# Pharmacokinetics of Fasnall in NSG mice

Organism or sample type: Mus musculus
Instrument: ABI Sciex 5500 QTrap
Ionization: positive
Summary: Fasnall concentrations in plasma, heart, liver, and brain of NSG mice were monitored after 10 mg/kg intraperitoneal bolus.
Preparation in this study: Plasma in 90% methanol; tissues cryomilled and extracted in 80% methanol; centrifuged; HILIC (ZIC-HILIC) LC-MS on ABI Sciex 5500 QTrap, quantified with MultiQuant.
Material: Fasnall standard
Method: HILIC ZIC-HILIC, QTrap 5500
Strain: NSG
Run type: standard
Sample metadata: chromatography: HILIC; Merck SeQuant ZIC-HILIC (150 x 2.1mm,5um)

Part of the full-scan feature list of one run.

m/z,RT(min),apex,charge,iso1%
122.027,6.60,3.0e4,-,-
60.080,8.36,5.1e2,-,-
60.080,9.27,3.8e2,-,-
60.080,10.60,2.9e5,-,-
